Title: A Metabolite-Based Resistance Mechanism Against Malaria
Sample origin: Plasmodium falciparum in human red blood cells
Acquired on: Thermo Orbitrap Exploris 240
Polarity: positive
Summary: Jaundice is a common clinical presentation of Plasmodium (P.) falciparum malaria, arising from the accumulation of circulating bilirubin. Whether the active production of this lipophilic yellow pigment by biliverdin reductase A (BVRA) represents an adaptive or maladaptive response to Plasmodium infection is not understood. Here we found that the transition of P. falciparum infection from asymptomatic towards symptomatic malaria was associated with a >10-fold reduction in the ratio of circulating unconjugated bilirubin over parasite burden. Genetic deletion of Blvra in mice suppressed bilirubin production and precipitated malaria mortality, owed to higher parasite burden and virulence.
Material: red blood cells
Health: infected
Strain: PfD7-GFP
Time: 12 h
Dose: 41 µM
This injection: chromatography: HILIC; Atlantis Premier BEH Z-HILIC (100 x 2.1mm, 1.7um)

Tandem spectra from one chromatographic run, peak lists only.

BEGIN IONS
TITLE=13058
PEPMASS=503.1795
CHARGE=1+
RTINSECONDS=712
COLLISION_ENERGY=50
138.9919 100
107.0117 100
87.9229 98
69.3708 95
96.7738 89
END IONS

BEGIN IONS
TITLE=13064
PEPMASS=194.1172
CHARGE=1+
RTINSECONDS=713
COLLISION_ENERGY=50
135.0441 100
194.1179 60
58.0652 30
107.0495 22
78.0233 7
END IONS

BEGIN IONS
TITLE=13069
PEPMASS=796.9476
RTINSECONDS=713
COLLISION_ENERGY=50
558.4202 100
783.9400 94
END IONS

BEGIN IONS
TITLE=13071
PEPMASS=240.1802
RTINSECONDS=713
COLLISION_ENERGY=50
211.8678 100
231.8709 93
188.2267 90
112.9258 84
113.1059 84
52.9867 84
117.9480 84
88.0762 84
104.0588 84
174.9163 82
92.1058 82
94.1236 82
181.7832 81
230.8198 81
92.0931 81
180.0553 81
55.0830 80
177.0234 77
99.9814 77
214.0261 73
211.2014 73
158.1767 70
END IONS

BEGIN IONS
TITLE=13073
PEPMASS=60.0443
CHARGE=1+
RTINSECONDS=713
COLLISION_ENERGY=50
60.0443 100
43.0178 34
42.0337 2
END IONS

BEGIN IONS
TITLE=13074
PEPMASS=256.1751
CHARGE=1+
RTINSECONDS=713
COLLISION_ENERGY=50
53.9429 100
231.1959 99
196.0662 96
108.0086 96
END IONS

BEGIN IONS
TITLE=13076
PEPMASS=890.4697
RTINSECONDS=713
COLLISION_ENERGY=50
648.8090 100
END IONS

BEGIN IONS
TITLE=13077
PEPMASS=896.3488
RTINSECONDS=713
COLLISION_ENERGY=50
554.3744 100
751.0007 94
138.8483 94
248.7494 90
END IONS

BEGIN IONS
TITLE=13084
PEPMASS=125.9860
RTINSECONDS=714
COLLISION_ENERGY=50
108.0437 100
52.9333 53
76.6798 48
END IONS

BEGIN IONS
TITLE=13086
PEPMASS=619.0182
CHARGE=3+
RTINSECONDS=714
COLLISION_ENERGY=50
1197.3763 100
358.7302 97
END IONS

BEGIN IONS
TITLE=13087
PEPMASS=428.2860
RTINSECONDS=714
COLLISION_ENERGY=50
70.0651 100
428.2888 95
272.9685 68
145.0139 37
84.0811 37
163.0083 37
61.9239 36
124.0759 34
END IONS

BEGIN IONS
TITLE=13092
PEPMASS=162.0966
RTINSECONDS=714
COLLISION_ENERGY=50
115.0879 100
162.0964 17
100.0764 8
74.0084 8
END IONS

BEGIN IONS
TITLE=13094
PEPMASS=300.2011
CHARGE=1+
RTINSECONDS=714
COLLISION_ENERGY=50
159.3542 100
84.2111 96
145.7552 93
83.9068 87
130.5498 83
END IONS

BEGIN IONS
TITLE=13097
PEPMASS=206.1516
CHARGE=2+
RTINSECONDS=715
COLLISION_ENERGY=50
206.1519 100
84.0807 39
58.0651 37
70.0651 21
241.1541 13
60.0808 13
184.1567 8
138.0913 4
128.1069 4
59.0728 3
183.1485 3
240.1696 2
98.0964 2
143.1539 2
164.4444 2
352.2217 2
355.5450 2
105.2182 2
98.0781 2
56.8296 2
72.0802 1
106.5281 1
96.8192 1
271.4875 1
75.5789 1
END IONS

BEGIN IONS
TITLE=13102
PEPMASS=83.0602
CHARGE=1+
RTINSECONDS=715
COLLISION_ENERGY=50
42.0338 100
83.0603 32
END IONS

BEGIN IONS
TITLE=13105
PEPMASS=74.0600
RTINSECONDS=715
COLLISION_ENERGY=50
46.0651 100
74.0601 5
END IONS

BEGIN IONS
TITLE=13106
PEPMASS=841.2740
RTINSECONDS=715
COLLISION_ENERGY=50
512.3901 100
630.5953 98
END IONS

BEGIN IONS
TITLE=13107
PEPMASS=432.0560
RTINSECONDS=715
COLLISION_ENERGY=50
81.0336 100
150.7189 49
350.0402 46
61.5056 41
63.5375 40
66.4387 39
END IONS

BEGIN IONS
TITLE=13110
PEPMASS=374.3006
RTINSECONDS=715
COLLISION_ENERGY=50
73.3965 100
95.0033 92
64.7195 89
86.2835 84
94.2531 83
50.1343 81
END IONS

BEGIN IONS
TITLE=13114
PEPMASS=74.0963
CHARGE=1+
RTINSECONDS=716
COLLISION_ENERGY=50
74.0964 100
46.0651 11
END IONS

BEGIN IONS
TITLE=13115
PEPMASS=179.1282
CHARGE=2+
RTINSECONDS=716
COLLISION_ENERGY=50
84.0807 100
70.0650 39
179.1282 31
152.0706 31
228.1707 27
67.0542 27
229.1534 24
92.0780 20
147.6126 16
85.0649 13
340.2247 12
58.0652 12
183.1494 11
60.0809 10
124.0758 9
169.0975 8
96.0806 7
142.0865 7
97.0889 7
59.0729 6
59.0491 4
254.1863 4
335.5744 4
141.1019 4
187.3459 3
52.0876 3
152.2949 3
END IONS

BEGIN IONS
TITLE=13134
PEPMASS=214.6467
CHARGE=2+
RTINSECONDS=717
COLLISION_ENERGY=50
147.6126 100
84.0809 89
94.5234 88
67.0542 77
294.2188 75
318.1215 72
70.0652 70
228.8602 68
349.9398 65
273.4195 63
56.7453 63
70.8864 56
END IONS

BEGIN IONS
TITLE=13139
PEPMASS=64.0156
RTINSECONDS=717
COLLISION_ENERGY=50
41.6455 100
49.9530 92
54.5365 85
50.1064 83
48.8175 81
END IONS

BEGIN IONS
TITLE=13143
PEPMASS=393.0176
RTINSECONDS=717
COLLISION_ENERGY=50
322.2566 100
142.9481 45
181.0097 37
111.6791 26
59.3069 22
97.3036 22
75.2257 21
END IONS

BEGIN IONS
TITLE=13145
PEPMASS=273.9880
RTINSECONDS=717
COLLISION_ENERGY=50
80.1211 100
116.7931 97
216.4714 90
143.6014 90
52.8502 85
104.4580 81
END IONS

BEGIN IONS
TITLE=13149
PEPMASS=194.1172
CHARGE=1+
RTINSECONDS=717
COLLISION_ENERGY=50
135.0441 100
194.1167 56
58.0650 42
107.0494 25
58.0620 8
END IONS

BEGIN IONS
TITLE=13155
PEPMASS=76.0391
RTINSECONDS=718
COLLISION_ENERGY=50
76.0394 100
40.4904 64
END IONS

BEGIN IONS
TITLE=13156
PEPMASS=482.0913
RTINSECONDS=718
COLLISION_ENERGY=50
66.0379 100
439.6630 90
369.0003 88
180.2205 83
162.0530 80
240.9993 77
END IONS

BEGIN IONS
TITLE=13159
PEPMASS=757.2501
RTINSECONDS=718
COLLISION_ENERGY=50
3450.7683 100
1473.6693 90
4992.9482 84
929.1311 81
1622.7543 69
END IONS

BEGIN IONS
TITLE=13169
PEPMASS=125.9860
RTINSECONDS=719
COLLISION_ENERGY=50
108.0444 100
51.4473 70
82.8719 67
107.3447 64
81.0449 64
END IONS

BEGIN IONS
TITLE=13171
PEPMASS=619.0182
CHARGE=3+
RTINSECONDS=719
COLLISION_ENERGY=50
211.5881 100
293.7106 98
END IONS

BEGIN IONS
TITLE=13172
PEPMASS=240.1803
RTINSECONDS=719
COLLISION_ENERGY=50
188.0139 100
193.8938 97
141.8276 97
83.8763 90
END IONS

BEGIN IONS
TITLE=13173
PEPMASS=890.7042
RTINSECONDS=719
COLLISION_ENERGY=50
605.3503 100
854.1851 97
767.4601 95
541.6879 92
529.5345 92
593.1055 92
538.1176 91
761.3034 91
614.0815 89
478.4598 89
729.2653 88
787.8918 85
467.4035 84
558.6618 82
470.5776 81
492.7450 81
556.2870 80
511.8662 80
843.6307 79
822.7850 79
END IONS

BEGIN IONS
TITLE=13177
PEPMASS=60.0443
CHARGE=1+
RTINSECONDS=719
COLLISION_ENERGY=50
60.0443 100
43.0178 35
42.0338 2
END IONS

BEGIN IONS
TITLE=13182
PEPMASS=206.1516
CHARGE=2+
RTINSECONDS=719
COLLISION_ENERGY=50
206.1520 100
84.0808 33
58.0651 33
70.0651 15
241.1548 12
60.0807 10
128.1069 5
183.1491 4
138.0906 4
59.0731 3
240.1703 3
144.7928 3
274.4555 3
195.1484 2
50.2965 2
60.9921 2
128.1530 2
139.8655 2
228.4202 2
100.3625 2
132.5034 2
END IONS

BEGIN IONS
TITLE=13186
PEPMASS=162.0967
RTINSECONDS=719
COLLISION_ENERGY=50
115.0879 100
162.0969 14
87.0737 10
98.0613 6
100.0772 6
END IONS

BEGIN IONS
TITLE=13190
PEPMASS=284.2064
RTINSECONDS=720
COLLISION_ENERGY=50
181.5452 100
137.3465 92
52.5302 88
71.0507 88
138.9561 88
END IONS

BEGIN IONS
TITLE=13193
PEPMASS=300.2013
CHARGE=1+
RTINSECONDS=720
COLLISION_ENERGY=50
55.3277 100
102.4097 96
130.7902 84
END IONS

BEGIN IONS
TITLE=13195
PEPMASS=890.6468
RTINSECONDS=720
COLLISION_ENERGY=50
785.7608 100
753.9156 95
588.6603 90
825.4290 86
END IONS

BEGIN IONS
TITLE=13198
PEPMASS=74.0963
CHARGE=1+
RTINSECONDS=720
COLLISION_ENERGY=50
74.0964 100
46.0651 11
END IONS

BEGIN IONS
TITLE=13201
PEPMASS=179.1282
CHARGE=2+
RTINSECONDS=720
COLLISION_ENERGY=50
84.0806 100
70.0652 41
228.1718 33
152.0709 29
179.1275 26
85.0648 23
67.0542 22
229.1550 21
92.0783 16
73.3777 14
340.2202 14
58.0649 14
59.3855 13
60.4376 13
217.6991 13
306.7634 13
END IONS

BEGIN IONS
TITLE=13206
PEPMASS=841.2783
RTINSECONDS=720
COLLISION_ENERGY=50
841.6852 100
3441.3232 82
END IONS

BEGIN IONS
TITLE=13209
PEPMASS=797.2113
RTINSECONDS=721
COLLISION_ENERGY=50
510.4403 100
700.0015 98
576.6674 86
452.4312 86
780.3655 85
773.4312 84
791.2515 84
663.0060 81
432.1566 81
448.4769 80
549.6259 80
646.0991 79
425.1742 78
END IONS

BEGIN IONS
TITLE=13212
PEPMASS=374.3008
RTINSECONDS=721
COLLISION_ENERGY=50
65.6133 100
181.0481 100
94.8609 95
284.6445 94
END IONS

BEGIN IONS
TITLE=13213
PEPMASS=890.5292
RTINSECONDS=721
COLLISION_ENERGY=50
664.5893 100
END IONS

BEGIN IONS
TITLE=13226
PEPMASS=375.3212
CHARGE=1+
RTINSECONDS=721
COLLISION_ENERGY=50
209.9439 100
67.0160 86
210.4149 85
55.6686 82
60.7897 80
54.3234 79
69.5879 79
END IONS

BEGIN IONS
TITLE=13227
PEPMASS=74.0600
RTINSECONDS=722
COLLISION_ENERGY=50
46.0651 100
END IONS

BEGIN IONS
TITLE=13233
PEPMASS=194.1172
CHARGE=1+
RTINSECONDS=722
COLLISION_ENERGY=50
135.0440 100
194.1176 53
58.0652 22
107.0493 17
44.0477 7
END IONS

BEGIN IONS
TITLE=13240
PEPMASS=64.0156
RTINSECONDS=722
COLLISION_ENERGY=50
50.6066 100
50.8047 81
40.9346 75
58.2341 75
42.9958 74
58.2478 73
48.8094 71
58.7547 71
44.8084 70
56.4518 68
46.3188 67
55.7248 66
60.7033 66
52.6974 65
56.3816 65
50.8799 63
46.6155 61
40.0347 60
53.3164 60
54.9540 58
END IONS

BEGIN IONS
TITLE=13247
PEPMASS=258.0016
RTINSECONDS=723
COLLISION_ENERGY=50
168.0067 100
168.9919 40
165.9918 36
154.7131 27
239.7115 27
57.4715 26
END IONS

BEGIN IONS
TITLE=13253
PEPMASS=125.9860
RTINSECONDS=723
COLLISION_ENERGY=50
108.0444 100
96.4839 46
END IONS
